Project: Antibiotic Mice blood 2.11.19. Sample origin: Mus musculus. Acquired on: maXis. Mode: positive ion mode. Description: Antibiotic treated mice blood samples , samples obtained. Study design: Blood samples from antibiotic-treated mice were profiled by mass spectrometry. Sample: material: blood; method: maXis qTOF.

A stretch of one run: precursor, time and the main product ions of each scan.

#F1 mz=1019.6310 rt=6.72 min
strong (>30%): 496.335 497.340 1017.698
medium (5-30%): 184.072 498.346 518.325
weak (<5%): 104.106 126.057 157.103 169.108 340.251 420.250 496.232 519.335 522.348 523.359 542.232 666.186 996.005 1015.669 1016.657 1017.496 1017.538

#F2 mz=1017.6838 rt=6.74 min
strong (>30%): 184.074 496.338 522.352
medium (5-30%): 104.109 497.347 518.326 523.352 625.459 1017.674
weak (<5%): 105.107 204.082 258.122 332.165 339.278 399.297 459.240 472.249 479.346 480.334 486.268 503.303 510.367 520.353 522.269 538.320 544.339 563.293 999.688

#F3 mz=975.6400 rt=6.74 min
strong (>30%): 496.339
medium (5-30%): 104.107 184.072 497.344
weak (<5%): 86.095 101.069 185.074 339.286 478.324 480.319 496.218 496.260 497.219 498.349 518.323 523.359

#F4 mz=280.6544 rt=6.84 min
strong (>30%): 104.108 125.001 184.073
medium (5-30%): 77.038 86.098 95.085 112.991 130.998 136.930 140.033 149.011 151.916 154.942 155.977 162.944 163.016 165.034 167.021 172.948 180.954 190.963 192.954 194.960 198.965 214.962 216.979 228.978 254.992

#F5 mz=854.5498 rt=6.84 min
strong (>30%): 104.107 485.261 544.338
medium (5-30%): 184.072 486.267 545.342 546.339
weak (<5%): 105.107 487.264 522.358

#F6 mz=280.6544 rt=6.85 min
strong (>30%): 86.098 104.106 112.992 184.074
medium (5-30%): 121.097 123.114 124.980 125.001 130.996 134.114 135.119 136.933 149.016 180.959 185.076 190.963 192.960 197.087 198.968 210.967 216.975 224.996 228.981 234.990 244.012 251.991 258.043 275.997

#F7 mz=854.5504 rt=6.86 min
strong (>30%): 104.106 485.265 544.338
medium (5-30%): 184.072 486.270 522.359 545.341 546.347
weak (<5%): 105.112 487.271 522.300 544.181

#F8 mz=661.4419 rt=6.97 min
strong (>30%): 184.075 317.209 367.226 368.228
medium (5-30%): 185.075 318.211 349.207 350.217 365.206 367.154 369.235 475.336
weak (<5%): 103.057 125.001 133.100 145.102 266.069 277.217 279.238 291.239 304.230 327.226 335.181 450.182 475.290 477.318 493.250 601.315

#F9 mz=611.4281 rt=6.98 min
strong (>30%): 184.074 317.209
medium (5-30%): 125.001 185.081 313.281 318.212 424.312
weak (<5%): 105.114 111.078 125.056 135.115 149.138 154.044 155.008 159.066 194.071 194.107 225.036 239.104 253.214 262.153 279.231 294.231 318.176 339.303 522.392

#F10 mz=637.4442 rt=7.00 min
strong (>30%): 184.073 317.207 343.223
medium (5-30%): 185.077 318.211 325.212 344.226
weak (<5%): 319.216 326.218 341.206

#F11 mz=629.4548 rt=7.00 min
strong (>30%): 184.073 277.215 295.227
medium (5-30%): 123.117 133.099 135.115 137.095 145.098 151.109 153.092 158.997 161.096 167.106 175.144 183.118 189.125 201.124 201.153 203.182 205.114 212.150 241.192 278.217 303.234 304.232 317.212 325.207 571.289

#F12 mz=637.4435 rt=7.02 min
strong (>30%): 184.073 317.208
medium (5-30%): 318.211 343.223
weak (<5%): 185.076 319.214 325.211 344.227

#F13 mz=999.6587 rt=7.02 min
strong (>30%): 359.188 360.196 377.198 679.423
medium (5-30%): 341.172 359.107 377.152 378.205 643.404 661.414 662.398 680.430
weak (<5%): 97.100 177.088 184.076 342.171 361.197 362.214 363.178 364.133 365.198 644.406 663.433 681.410 704.416 751.317

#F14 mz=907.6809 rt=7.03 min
strong (>30%): 184.073
medium (5-30%): 147.078 161.132 163.160 168.004 169.099 180.117 185.074 186.012 199.200 215.181 243.129 270.232 301.219 303.234 304.077 315.243 337.272 355.241 423.319 463.343 483.357 557.298 586.330 610.360 616.374 617.354 815.729

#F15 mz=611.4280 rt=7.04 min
strong (>30%): 184.075 317.209
medium (5-30%): 95.087 125.001 151.110 174.076 185.081 224.126 279.232 301.120 313.273 317.165 318.214 339.326 382.327 421.295 424.314
weak (<5%): 85.019 180.015 243.057 272.110 289.052 321.125 423.293 478.350

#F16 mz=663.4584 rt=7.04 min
strong (>30%): 184.072
medium (5-30%): 343.224 475.339
weak (<5%): 104.108 125.002 133.064 137.063 183.110 184.037 185.077 224.070 228.073 252.099 309.314 319.204 367.238 556.259

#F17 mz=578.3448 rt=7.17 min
strong (>30%): 184.070
medium (5-30%): 95.089 135.121 137.059 145.101 151.079 156.009 165.151 177.089 183.185 184.042 185.075 197.087 203.080 217.107 237.215 237.906 249.030 282.137 290.072 313.271 319.119 339.125 385.326 412.291 431.031 437.316 489.199

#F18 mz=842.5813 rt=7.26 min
strong (>30%): 184.073 546.353
medium (5-30%): 146.980 341.302 487.280 488.288 547.360
weak (<5%): 124.999 176.997 185.070 524.376 546.251 548.358 842.593

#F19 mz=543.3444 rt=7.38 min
strong (>30%): 104.106 487.278
medium (5-30%): 240.096 341.305 488.287 506.357
weak (<5%): 86.086 146.978 477.221 487.204 506.303 507.366 543.347

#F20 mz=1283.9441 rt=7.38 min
strong (>30%): 524.372 1283.943
medium (5-30%): 184.071 525.369 756.545 757.552 760.581 761.589 762.600 1280.936
weak (<5%): 104.108 228.135 524.266 525.907 526.394 546.352 707.440 760.509 763.557 763.606 865.691 1279.957

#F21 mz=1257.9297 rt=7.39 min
strong (>30%): 184.073 524.372 734.561 1257.942
medium (5-30%): 104.109 185.072 525.369 735.580 837.685
weak (<5%): 204.078 345.204 406.223 523.298 526.372 546.356 736.563 805.044 1096.617

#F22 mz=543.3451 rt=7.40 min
strong (>30%): 104.107 487.278
medium (5-30%): 105.111 146.980 341.306 488.276 506.356
weak (<5%): 86.076 86.097 111.119 184.063 240.103 314.071 364.189 477.216 479.320 495.213 505.253 506.312 507.304

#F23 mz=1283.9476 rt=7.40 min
strong (>30%): 184.073 524.371 1283.940
medium (5-30%): 104.104 524.307 525.307 525.365 538.374 546.358 756.546 760.579 761.579 762.591 863.658 1279.913 1280.988 1281.982
weak (<5%): 525.252 756.614

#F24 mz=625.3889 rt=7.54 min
strong (>30%): 184.072 622.027
medium (5-30%): 124.999 540.001 623.030
weak (<5%): 165.088 185.074 475.993 477.986

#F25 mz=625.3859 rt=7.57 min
strong (>30%): 184.073 622.029 623.033
medium (5-30%): 185.075 331.954 455.980 477.986 540.005
weak (<5%): 86.094 95.086 125.000 125.994 173.081 186.959 204.973 352.919 371.967 393.971 395.318 413.968 415.983 439.336 441.327 475.983 479.000 541.006 558.014 621.934

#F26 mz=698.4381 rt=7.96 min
strong (>30%): 184.072
medium (5-30%): 146.981 147.119 369.344 515.368 516.378 639.369 640.373
weak (<5%): 126.029 133.101 163.112 185.037 185.081 293.201 299.263 335.122 338.030 353.203 493.394 517.391 519.289

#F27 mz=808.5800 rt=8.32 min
strong (>30%): 184.072
medium (5-30%): 146.981 185.075 625.509 749.501 808.579
weak (<5%): 603.531 626.519 627.525 750.505 751.512 806.547

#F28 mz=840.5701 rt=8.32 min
strong (>30%): 184.073
medium (5-30%): 185.074 655.484 657.504 658.510 779.480 781.499 782.501 838.564 840.567
weak (<5%): 656.502 659.506 780.482 783.442

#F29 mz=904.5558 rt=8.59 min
strong (>30%): 184.071
medium (5-30%): 146.983 184.045 185.077 189.159 268.000 269.001 284.000 284.993 305.981 341.303 366.174 603.511 604.527 606.589 627.542 628.525 644.306 886.575
weak (<5%): 285.187 579.249 679.479

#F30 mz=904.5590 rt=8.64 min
strong (>30%): 184.073
medium (5-30%): 147.085 268.003 283.998 305.984 341.306 506.373 560.238
weak (<5%): 86.081 129.051 163.154 175.070 185.079 200.136 201.159 205.123 267.267 325.003 590.272 603.521 627.532 629.549 685.495 797.502 825.529
